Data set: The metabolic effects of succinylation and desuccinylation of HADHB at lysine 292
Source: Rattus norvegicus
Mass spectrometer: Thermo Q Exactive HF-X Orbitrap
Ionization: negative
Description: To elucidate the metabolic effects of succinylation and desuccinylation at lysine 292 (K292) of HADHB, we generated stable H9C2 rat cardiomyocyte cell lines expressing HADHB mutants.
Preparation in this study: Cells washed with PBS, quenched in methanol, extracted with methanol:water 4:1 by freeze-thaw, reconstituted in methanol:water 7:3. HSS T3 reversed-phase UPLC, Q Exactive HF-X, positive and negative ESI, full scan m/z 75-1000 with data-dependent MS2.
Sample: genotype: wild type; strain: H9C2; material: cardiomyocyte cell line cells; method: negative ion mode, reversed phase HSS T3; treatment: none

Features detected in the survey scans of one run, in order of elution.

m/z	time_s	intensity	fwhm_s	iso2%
517.1534	121	8.5e5	6	-
193.0166	121	7.1e5	8	-
172.0970	121	5.7e5	18	-
101.0192	121	5.6e5	15	-
154.0862	121	5.3e5	16	-
398.0163	122	1.4e6	6	-
141.0289	122	8.2e5	45	-
455.9758	122	6.7e5	8	-
261.9611	122	4.6e5	12	-
223.0186	123	5.2e6	53	-
391.9781	123	6.6e5	8	-
227.1032	123	6.0e5	19	-
195.8101	123	5.6e5	8	-
240.0998	123	5.5e5	5	-
260.9103	123	5.4e5	12	-
216.0872	123	5.3e5	7	-
154.0501	123	4.9e5	18	-
547.9573	123	2.0e6	28	-
184.8857	123	5.1e5	22	-
245.1137	124	8.6e5	13	-
80.9642	124	7.2e5	14	-
554.1368	124	5.4e5	3	-
607.0771	124	5.0e5	4	-
117.9747	124	4.9e5	11	-
199.0967	124	4.7e5	20	-
284.4533	124	4.7e5	10	-
283.4539	125	3.5e6	40	-
258.9134	125	1.3e6	22	-
567.9161	125	1.2e6	40	-
327.9340	125	6.3e5	11	-
239.0909	125	4.8e5	9	-
618.9214	126	5.6e5	20	-
238.9281	126	5.1e5	7	-
527.9699	126	2.5e6	30	-
576.9134	126	8.6e5	12	-
184.0609	126	6.8e5	69	-
256.9345	126	5.7e5	18	-
252.4898	127	2.8e6	49	-
197.0485	127	2.3e6	17	-
308.9571	127	2.2e6	41	-
96.9757	127	1.2e6	64	-
217.0022	127	6.8e5	28	-
229.1553	127	6.4e5	7	-
111.0439	127	5.7e5	11	-
362.9806	127	5.4e5	18	-
148.9790	127	4.9e5	23	-
176.0375	128	1.6e6	13	-
714.2959	128	7.3e5	5	-
154.8797	128	5.3e5	10	-
143.0340	129	2.2e6	137	-
390.1350	129	1.9e6	9	-
180.0152	129	1.8e6	8	-
132.0479	129	1.1e6	9	-
470.1411	129	1.1e6	5	-
154.9172	129	9.0e5	19	-
127.0139	129	7.2e5	72	-
155.0008	129	6.9e5	31	-
118.0572	129	4.9e5	5	-
208.9822	129	4.7e5	8	-
507.9910	130	4.7e5	10	-
155.0453	131	1.4e6	6	-
372.1192	131	1.1e6	10	-
312.0971	131	7.0e5	6	-
324.0286	132	1.9e6	8	-
348.0756	132	9.9e5	11	-
386.0318	132	3.1e6	6	-
230.0953	132	1.8e6	8	-
265.0653	132	1.6e6	6	-
326.0268	132	1.2e6	8	-
227.1399	132	9.3e5	10	-
177.0397	132	8.8e5	68	-
443.9902	132	8.7e5	9	-
154.9190	132	7.3e5	49	-
140.0344	132	7.3e5	62	-
410.0744	132	6.5e5	11	-
448.0311	132	6.2e5	5	-
327.0660	132	5.9e5	4	-
94.9276	132	5.2e5	20	-
306.0927	133	6.3e6	4	26
121.0807	133	4.6e6	6	-
120.0742	133	4.4e6	6	-
417.2344	133	4.3e6	4	-
146.0902	133	2.4e6	5	-
497.1727	133	2.0e6	4	-
147.0963	133	1.1e6	6	-
559.1772	133	1.0e6	5	-
416.2291	133	9.4e5	4	-
438.2104	133	8.9e5	4	-
224.1086	133	7.4e5	6	-
155.0339	133	7.0e5	42	-
201.0763	133	6.2e5	31	-
305.0840	133	5.7e5	5	-
412.2028	134	5.5e6	4	-
492.1421	134	2.7e6	4	34
554.1438	134	1.2e6	4	-
243.0836	134	1.0e6	4	-
187.0607	134	9.5e5	27	-
382.9958	134	8.6e5	7	-
283.9542	134	8.4e5	22	-
133.0496	134	8.1e5	31	-
516.1889	134	7.9e5	7	-
388.0285	134	6.8e5	10	-
213.1858	134	6.8e5	20	-
112.0549	134	6.8e5	5	-
426.0532	134	6.7e5	7	-
499.1720	134	6.6e5	3	-
144.0443	134	6.3e5	34	-
94.0288	134	6.1e5	21	-
206.1009	134	5.6e5	8	-
301.0580	135	5.2e6	5	-
429.1554	135	3.5e6	4	-
407.1738	135	2.3e6	4	-
381.0000	135	2.3e6	5	-
142.0648	135	2.1e6	5	-
487.1117	135	1.4e6	4	-
320.9956	135	1.3e6	7	-
174.0226	135	1.2e6	9	-
219.0762	135	1.0e6	5	-
282.9664	135	7.9e5	7	-
112.9981	135	6.6e5	16	-
159.0916	135	6.0e5	7	-
438.9578	135	5.5e5	8	-
199.0187	135	5.3e5	13	-
225.0636	135	2.1e6	8	-
318.9984	135	1.4e6	10	-
549.9527	135	7.1e5	42	-
96.9549	135	5.8e5	28	-
200.0015	135	4.7e5	7	-
367.0877	136	1.0e6	8	-
275.0707	136	5.9e5	4	-
266.8038	136	5.1e5	6	-
343.0437	137	7.1e5	11	-
175.0605	137	6.4e5	7	-
113.0596	137	6.4e5	29	-
376.9572	137	6.2e5	7	-
392.1195	138	1.4e6	15	-
229.1553	138	1.1e6	8	-
579.0241	138	7.2e5	11	-
199.0591	138	6.6e5	28	-
163.0391	138	5.8e5	4	-
118.0576	138	1.4e6	12	-
408.0901	139	2.0e6	7	-
362.0386	139	1.4e6	6	-
259.9854	139	1.3e6	4	-
337.9940	139	7.7e5	7	-
330.7999	139	7.3e5	18	-
313.9491	139	7.3e5	4	-
402.1222	139	6.0e5	6	-
303.0836	139	4.9e5	4	-
234.0082	140	5.6e6	5	-
174.0586	140	4.1e6	5	-
317.9920	140	4.0e6	6	-
181.0054	140	3.8e6	4	-
236.0054	140	3.7e6	5	-
296.0083	140	3.2e6	5	-
419.0526	140	2.5e6	3	-
162.0547	140	2.2e6	5	-
319.9888	140	1.7e6	6	-
421.0525	140	1.5e6	3	-
298.0058	140	1.3e6	5	-
429.1343	140	9.9e5	4	-
315.9465	140	7.6e5	4	-
397.0715	140	7.5e5	3	-
414.5893	141	2.4e6	7	-
543.3126	141	1.7e6	4	-
183.0029	141	1.6e6	7	-
327.1131	141	8.7e5	4	-
310.0455	141	8.1e5	3	-
375.9496	141	7.6e5	6	-
563.6684	141	6.8e5	5	-
253.2171	141	6.0e5	26	-
113.0347	141	5.8e5	5	-
339.9905	141	4.8e5	4	-
145.0495	141	4.2e6	15	-
129.0637	141	2.8e6	7	-
728.1542	141	2.8e6	8	-
986.4110	141	1.9e6	6	-
521.6777	141	1.6e6	3	-
541.6849	141	1.5e6	5	-
532.6706	141	1.3e6	6	-
552.6764	141	9.4e5	6	-
204.0424	141	8.2e5	6	-
830.1814	141	8.2e5	5	-
281.1119	141	8.0e5	7	-
350.0763	141	7.2e5	7	-
232.0167	141	7.0e5	5	-
394.8451	141	6.7e5	34	-
119.0382	141	6.3e5	7	-
239.0079	141	6.1e5	7	-
208.9820	141	5.6e5	7	-
101.0193	141	5.4e5	10	-
259.1301	142	4.7e6	8	-
503.6924	142	4.5e6	7	-
450.6864	142	6.4e5	4	-
535.0865	142	5.3e5	6	-
185.0556	142	5.1e5	7	-
168.0455	142	4.8e5	7	-
342.5658	143	2.8e6	9	-
363.5709	143	2.0e6	7	-
943.3415	143	8.1e5	4	-
92.9235	143	6.6e5	8	-
750.1334	143	5.8e5	5	-
126.0298	143	5.5e5	25	-
120.0745	143	4.8e5	3	-
319.0963	144	1.0e6	11	-
128.0166	144	9.5e5	13	-
275.0226	144	9.2e5	4	-
171.0765	144	7.7e5	8	-
108.0193	144	5.9e5	13	-
128.6715	144	5.9e5	7	-
252.9047	144	5.7e5	31	-
126.0186	144	5.0e5	10	-
921.3542	144	2.5e6	6	-
129.0429	144	2.2e6	7	-
183.0770	144	1.9e6	8	-
261.9611	144	6.4e5	8	-
139.0867	144	4.8e5	6	-
460.1736	145	2.6e6	7	-
498.1736	145	1.5e6	6	-
462.1142	145	1.2e6	6	-
486.2927	145	9.3e5	4	-
253.0421	145	8.6e5	5	-
149.0760	145	5.2e5	5	-
118.0396	145	4.8e5	10	-
219.5623	146	5.8e6	6	-
440.1301	146	4.5e6	6	-
157.0127	146	7.2e5	9	-
119.0531	146	6.0e5	98	-
106.0397	147	3.3e6	11	-
190.0534	147	3.2e6	8	-
524.9287	147	1.3e6	44	-
91.0289	147	6.4e5	11	-
169.0498	147	6.2e5	110	-
364.9592	147	7.4e5	23	-
158.0886	147	5.5e5	34	-
260.9760	148	2.2e6	62	-
204.9928	148	1.6e6	6	-
171.0116	148	1.6e6	7	-
168.0187	148	1.4e6	7	-
150.9879	148	9.3e5	7	-
228.0412	148	7.6e5	5	-
339.0699	148	6.1e5	4	-
256.9345	148	4.9e5	7	-
202.9959	149	3.2e6	6	-
370.5809	149	2.1e6	10	-
507.1561	149	1.2e6	8	-
246.0798	149	1.2e6	5	-
169.0161	149	1.1e6	8	-
170.9011	149	6.6e5	38	-
269.0692	149	6.3e5	4	-
208.8441	149	5.7e5	8	-
113.0347	149	5.4e5	13	-
93.0334	149	4.8e5	9	-
149.0089	150	1.9e6	8	-
215.9814	150	1.1e6	16	-
82.0286	150	9.4e5	15	-
197.8077	150	8.0e5	17	-
99.0189	150	7.6e5	48	-
130.0396	150	6.7e5	7	-
148.0500	150	6.4e5	13	-
119.0381	150	5.8e5	5	-
293.1132	150	9.9e5	5	-
387.0263	150	8.9e5	45	-
252.0876	150	7.1e5	8	-
283.9542	150	6.7e5	9	-
243.1707	150	6.2e5	3	-
784.1460	151	3.8e6	8	19
127.0387	151	2.9e6	23	-
806.1295	151	9.1e5	5	-
110.8981	151	6.4e5	29	-
107.0239	151	5.7e5	22	-
331.0180	151	5.7e5	9	-
116.9762	151	5.0e5	5	-
113.0538	152	8.2e5	81	-
576.9060	152	7.1e5	6	-
184.9852	152	5.7e5	8	-
124.0506	152	5.3e5	16	-
391.5703	153	2.5e6	9	-
189.0107	153	1.5e6	12	-
209.9893	153	8.6e5	11	-
535.0799	153	7.8e5	5	-
83.0492	153	7.7e5	14	-
195.8102	153	6.5e5	22	-
128.6712	153	6.5e5	7	-
88.0110	153	6.0e5	35	-
306.9725	153	5.0e5	8	-
101.0597	153	5.2e6	8	-
111.0439	153	8.1e5	4	-
133.0496	153	5.5e5	88	-
175.0610	153	5.0e5	10	-
281.1009	153	4.7e5	5	-
187.0138	154	4.1e6	9	-
249.0137	154	1.7e6	8	-
85.0648	154	8.9e5	19	-
782.1325	154	8.9e5	15	-
366.0794	154	7.8e5	4	-
236.8655	154	7.5e5	28	-
328.8034	154	6.6e5	36	-
208.9825	154	6.5e5	80	-
178.9630	154	6.4e5	52	-
272.4408	154	5.3e5	17	-
133.0130	154	5.2e5	20	-
340.9144	154	4.9e5	40	-
211.0582	155	5.5e6	16	-
362.9807	155	6.3e5	20	-
293.0618	155	5.9e5	14	-
202.0715	155	5.6e5	62	-
148.9790	155	5.4e5	98	-
390.5615	156	3.1e6	8	-
153.0218	156	1.1e6	10	-
328.0585	156	5.7e5	31	-
268.8008	156	5.7e5	50	-
127.0139	156	5.5e5	72	-
434.1308	156	2.5e6	10	-
297.4430	156	2.3e6	52	-
282.9565	156	1.2e6	7	-
155.0336	156	5.0e5	73	-
184.8854	157	7.9e5	70	-
156.0659	157	7.9e5	37	-
298.9308	157	7.6e5	31	-
107.0351	157	6.8e5	7	-
100.0393	157	5.4e5	40	-
394.0576	158	2.2e6	5	-
273.0543	158	1.5e6	5	-
124.0394	158	1.4e6	160	-
309.0305	158	1.2e6	4	-
280.9782	158	1.0e6	59	-
426.1441	158	9.0e5	4	-
336.0516	158	6.7e5	5	-
244.0647	158	5.4e5	20	-
330.8002	158	4.9e5	18	-
359.0773	158	4.8e5	3	-
386.1133	159	9.9e5	4	-
162.8927	159	5.7e5	36	-
83.0137	159	4.7e5	6	-
571.2655	159	1.2e6	5	-
289.0856	159	1.1e6	6	-
131.0705	160	3.1e6	20	-
382.5499	160	2.1e6	24	-
240.9769	160	1.4e6	43	-
344.1812	160	9.4e5	8	-
253.0918	160	4.8e5	17	-
258.9133	161	1.0e6	59	-
482.9600	161	7.3e5	35	-
448.0041	161	7.1e5	40	-
316.1878	161	5.3e5	5	-
385.6569	162	2.1e6	8	-
188.0922	162	1.3e6	8	-
219.1071	162	9.0e5	7	-
462.1561	162	6.8e5	8	-
256.9341	162	4.9e5	39	-
138.0551	162	1.1e6	8	-
282.9674	162	5.9e5	5	-
129.0656	162	5.7e5	8	-
99.0189	162	5.5e5	19	-
793.2992	163	2.8e6	7	-
297.9446	163	4.9e5	9	-
385.1532	164	5.3e6	6	-
243.1707	164	7.4e5	5	-
403.5544	164	6.3e5	20	-
422.1062	164	5.1e5	5	-
271.9395	165	2.2e6	37	-
236.9307	165	1.4e6	55	-
172.0969	165	8.4e5	7	-
886.7672	165	7.9e5	4	-
329.1221	165	5.7e5	5	-
399.5678	166	5.4e5	6	-
273.1272	167	1.2e6	4	-
126.0300	167	4.9e5	35	-
252.1007	168	1.7e6	5	-
218.1028	168	2.2e6	15	-
196.0100	168	2.0e6	8	-
405.1518	168	1.0e6	12	-
361.1630	168	6.1e5	4	-
91.0284	168	5.8e5	13	-
385.2064	168	5.2e5	4	-
137.0233	169	3.0e6	16	-
113.0594	169	1.9e6	9	-
245.0597	170	8.9e5	7	-
422.1591	170	6.5e5	15	-
404.1489	171	3.9e6	14	-
199.0712	171	7.3e5	10	-
123.0441	171	5.2e5	29	-
243.1707	171	1.6e6	8	-
188.0380	171	9.5e5	8	-
188.0741	171	6.1e5	5	-
93.0335	171	5.9e5	16	-
240.4843	171	5.3e5	4	-
370.5804	172	1.2e6	9	-
742.1693	172	8.3e5	8	-
201.0762	172	7.4e5	52	-
535.8714	172	5.6e5	42	-
825.4512	173	6.2e5	6	-
183.0280	173	5.6e5	8	-
352.1307	174	1.4e6	5	-
847.9487	174	6.1e5	6	-
459.2081	174	6.0e5	4	-
141.0030	174	4.7e5	8	-
468.2805	174	6.2e5	7	-
464.2278	174	6.0e5	4	-
